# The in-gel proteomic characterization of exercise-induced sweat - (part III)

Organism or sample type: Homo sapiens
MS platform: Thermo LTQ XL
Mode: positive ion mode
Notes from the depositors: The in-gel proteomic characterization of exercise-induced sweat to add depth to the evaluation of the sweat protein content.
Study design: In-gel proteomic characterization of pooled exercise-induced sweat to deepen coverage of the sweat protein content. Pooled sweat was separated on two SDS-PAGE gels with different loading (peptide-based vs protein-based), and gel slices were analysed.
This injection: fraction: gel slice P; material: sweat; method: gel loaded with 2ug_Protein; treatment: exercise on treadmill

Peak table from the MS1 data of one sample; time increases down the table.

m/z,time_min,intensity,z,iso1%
909.605,51.42,4.2e3,-,-
728.323,51.42,3.9e3,-,-
1131.467,51.71,6.6e3,-,-
860.467,51.71,6.1e3,-,-
1130.895,51.71,5.5e3,-,-
447.115,51.71,4.5e3,-,-
1004.420,51.82,7.8e3,-,-
400.984,51.82,3.6e3,-,-
350.981,51.82,2.5e3,-,-
912.050,51.95,6.3e3,-,-
818.745,51.95,5.6e3,-,-
940.180,52.09,7.7e3,-,-
910.383,52.09,6.0e3,-,-
432.884,52.09,5.3e3,-,-
856.064,52.09,2.9e3,-,-
505.097,52.22,2.8e4,1,34
415.036,52.22,2.0e4,-,-
746.133,52.22,1.0e4,-,-
424.989,52.22,8.6e3,-,-
383.001,52.22,7.0e3,-,-
716.140,52.22,5.4e3,-,-
940.291,52.22,5.2e3,-,-
520.977,52.22,5.0e3,-,-
500.970,52.22,4.5e3,-,-
514.958,52.22,4.1e3,-,-
1227.648,52.35,3.5e4,1,81
393.013,52.35,3.3e4,-,-
769.539,52.35,1.4e4,-,-
746.224,52.35,1.3e4,-,-
528.987,52.35,1.1e4,-,-
527.080,52.35,1.1e4,-,-
403.007,52.35,1.0e4,-,-
414.995,52.35,9.4e3,-,-
361.018,52.35,9.0e3,-,-
819.444,52.35,8.6e3,-,-
747.406,52.35,7.5e3,-,-
892.816,52.35,7.1e3,-,-
381.026,52.35,7.0e3,-,-
1224.380,52.35,7.0e3,-,-
1224.664,52.35,6.7e3,-,-
